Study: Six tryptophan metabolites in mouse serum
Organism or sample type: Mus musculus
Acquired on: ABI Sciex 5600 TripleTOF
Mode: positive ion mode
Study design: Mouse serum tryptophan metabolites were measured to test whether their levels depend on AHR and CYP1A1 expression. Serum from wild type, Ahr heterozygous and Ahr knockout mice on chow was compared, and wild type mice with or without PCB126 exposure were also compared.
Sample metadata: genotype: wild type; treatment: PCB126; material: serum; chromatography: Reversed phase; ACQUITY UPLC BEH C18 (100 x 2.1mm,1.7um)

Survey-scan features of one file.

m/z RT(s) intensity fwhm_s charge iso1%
347.2411 580 1.3e2 26 - -
539.3387 580 1.2e2 12 - -
309.1319 580 1.2e2 26 - -
108.9610 580 1.0e2 24 - -
301.1624 582 1.2e3 173 - -
417.2459 582 7.8e2 50 - -
374.2237 582 4.3e2 10 - -
184.0583 582 3.4e2 10 - -
194.1179 582 3.3e2 24 - -
124.0865 582 3.1e2 152 - -
251.1269 582 2.9e2 19 - -
427.3097 582 2.9e2 10 - -
561.3242 582 2.8e2 24 - -
184.9860 582 2.8e2 36 - -
336.1276 582 2.6e2 21 - -
414.2688 582 2.4e2 19 - -
564.3810 582 2.4e2 12 - -
360.2072 582 2.4e2 71 - -
275.1683 582 2.3e2 17 - -
145.9542 582 2.0e2 10 - -
314.1655 582 1.8e2 12 - -
115.0751 582 1.7e2 38 - -
371.3168 582 1.4e2 33 - -
91.0136 582 1.3e2 24 - -
324.2404 582 1.2e2 10 - -
372.2090 582 1.2e2 19 - -
514.2839 585 6.5e2 12 - -
536.2650 585 3.3e2 19 - -
531.3107 585 2.2e2 31 - -
347.1713 589 7.8e2 7 - -
60.0442 589 3.0e2 190 - -
55.0083 589 2.8e2 86 - -
355.1099 589 2.1e2 33 - -
857.5997 589 1.7e2 14 - -
299.1144 589 1.6e2 12 - -
243.1591 592 1.0e3 10 - -
261.1705 592 8.4e2 10 - -
223.1325 592 3.3e2 10 - -
349.1846 592 2.0e2 14 - -
857.7198 592 1.7e2 17 - -
423.2563 592 1.5e2 17 - -
323.1835 592 1.4e2 29 - -
437.2734 592 1.4e2 21 - -
330.1618 592 1.3e2 17 - -
518.3012 592 1.2e2 17 - -
979.9606 592 1.1e2 17 - -
225.1470 592 1.0e2 12 - -
209.9362 592 1.0e2 21 - -
541.3936 594 6.1e2 24 - -
337.2223 594 5.2e2 45 - -
627.4295 594 4.3e2 14 - -
297.1667 594 4.2e2 12 - -
190.9335 594 3.9e2 19 - -
981.8269 594 3.8e2 7 - -
267.1594 594 3.7e2 12 - -
330.1952 594 3.6e2 14 - -
663.4281 594 3.6e2 10 - -
373.1854 594 3.6e2 21 - -
498.3655 594 3.6e2 14 - -
503.3189 594 3.4e2 26 - -
139.1118 594 3.1e2 14 - -
311.1826 594 2.8e2 7 - -
556.3695 594 2.8e2 14 - -
239.0903 594 2.8e2 38 - -
371.1621 594 2.7e2 10 - -
85.9410 594 2.5e2 24 - -
498.3262 594 2.1e2 14 - -
432.2651 594 2.0e2 19 - -
551.3406 594 1.7e2 17 - -
269.1010 594 1.5e2 26 - -
253.1798 594 1.5e2 19 - -
183.0637 594 1.4e2 31 - -
125.9634 594 1.4e2 43 - -
158.1539 594 1.3e2 31 - -
123.9640 594 1.3e2 21 - -
97.9990 594 1.3e2 19 - -
56.9646 594 1.1e2 14 - -
363.2176 596 2.2e2 10 - -
79.0206 596 9.8e1 14 - -
78.9985 596 8.7e1 24 - -
135.1163 601 1.7e3 12 - -
181.1223 601 8.4e2 7 - -
171.1381 601 4.7e2 7 - -
315.0910 601 3.7e2 17 - -
307.0847 601 2.8e2 17 - -
201.0739 601 7.6e1 17 - -
293.1722 604 6.5e2 10 - -
68.9933 604 4.0e2 190 - -
281.1418 604 2.9e2 17 - -
315.1445 604 2.4e2 31 - -
344.1773 604 1.3e2 36 - -
358.1937 604 1.3e2 17 - -
110.9603 604 1.3e2 36 - -
365.1942 604 1.2e2 14 - -
245.1004 604 1.0e2 17 - -
931.7708 606 9.5e2 10 - -
931.8707 606 8.7e2 10 - -
847.3358 606 8.0e2 10 - -
847.4316 606 7.6e2 7 - -
932.0721 606 6.6e2 10 - -
847.2467 606 6.5e2 7 - -
330.1979 606 6.1e2 19 - -
931.6713 606 5.7e2 12 - -
512.3461 606 5.1e2 10 - -
442.3383 606 4.3e2 12 - -
311.1471 606 4.3e2 31 - -
83.9966 606 3.7e2 181 - -
393.2968 606 3.7e2 10 - -
561.3630 606 3.7e2 12 - -
173.0799 606 3.7e2 10 - -
327.1430 606 3.5e2 10 - -
382.2797 606 3.2e2 10 - -
402.2183 606 2.7e2 48 - -
325.2012 606 2.5e2 17 - -
410.2178 606 2.4e2 12 - -
308.2094 606 2.2e2 10 - -
586.4150 606 2.1e2 50 - -
235.1320 606 2.1e2 38 - -
500.3426 606 2.1e2 10 - -
347.2445 606 2.1e2 19 - -
155.0687 606 2.0e2 19 - -
468.3241 606 1.9e2 26 - -
506.3390 606 1.8e2 21 - -
154.9662 606 1.6e2 29 - -
341.0945 606 1.6e2 38 - -
77.9984 606 1.5e2 26 - -
357.1526 606 1.5e2 33 - -
137.9637 606 1.5e2 43 - -
165.0919 606 1.3e2 10 - -
389.2520 608 1.2e3 21 - -
384.2957 608 2.2e2 21 - -
193.1215 608 1.8e2 29 - -
371.1026 608 1.2e2 14 - -
225.1105 611 2.8e2 14 - -
191.1275 615 1.8e3 10 - -
122.0960 615 5.2e2 183 - -
73.0283 615 4.3e2 10 - -
390.2556 615 3.9e2 29 - -
558.4233 615 3.6e2 10 - -
432.2707 615 1.9e2 24 - -
339.2900 615 1.4e2 19 - -
335.1265 618 7.7e2 24 - -
293.1953 618 5.8e2 21 - -
97.9680 618 4.6e2 26 - -
382.2820 618 4.3e2 10 - -
126.9642 618 4.2e2 102 - -
128.9506 618 3.9e2 361 - -
591.3717 618 3.6e2 17 - -
279.1819 618 3.2e2 31 - -
159.9636 618 3.1e2 33 - -
313.9058 618 2.8e2 33 - -
352.2359 618 2.4e2 71 - -
84.9944 618 1.8e2 105 - -
641.4528 618 1.7e2 14 - -
366.1340 620 3.2e2 21 - -
345.1530 620 2.7e2 19 - -
418.2508 620 2.4e2 12 - -
425.1687 623 9.6e2 17 1 18
971.8122 623 9.6e2 10 - -
934.2725 623 6.2e2 14 - -
875.0311 623 5.2e2 12 - -
875.1302 623 4.8e2 7 - -
875.3326 623 4.5e2 12 - -
937.5665 623 3.3e2 10 - -
976.6999 623 2.9e2 14 - -
973.9261 623 2.2e2 21 - -
932.5694 625 1.7e3 10 - -
932.3684 625 1.5e3 10 1 28
775.2283 625 1.5e3 10 3 106
845.4261 625 1.4e3 10 - -
932.2697 625 1.4e3 10 2 83
932.1705 625 1.2e3 12 2 122
846.3384 625 1.2e3 10 - -
847.7913 625 8.7e2 10 - -
932.0754 625 8.7e2 10 - -
935.7643 625 7.9e2 10 - -
775.7289 625 7.7e2 10 - -
932.8710 625 7.7e2 10 2 56
847.7032 625 7.5e2 12 - -
775.1455 625 7.4e2 10 2 152
935.9665 625 6.8e2 10 - -
933.9688 625 6.0e2 10 - -
935.3659 625 5.5e2 10 2 139
934.6687 625 5.2e2 14 - -
934.0691 625 5.1e2 7 2 103
933.0671 625 3.8e2 19 - -
958.0257 625 3.2e2 12 - -
848.3394 625 2.9e2 12 - -
853.9675 625 2.0e2 17 - -
383.2042 627 9.9e2 7 - -
950.1382 627 6.9e2 7 - -
950.2460 627 6.2e2 10 - -
344.1515 627 5.9e2 19 - -
354.2481 627 2.5e2 31 - -
108.0804 627 1.9e2 138 - -
361.1867 637 1.4e3 19 - -
343.1746 637 9.1e2 14 - -
828.4148 639 1.6e3 10 - -
879.6224 639 1.1e3 19 - -
985.3527 639 1.1e3 12 - -
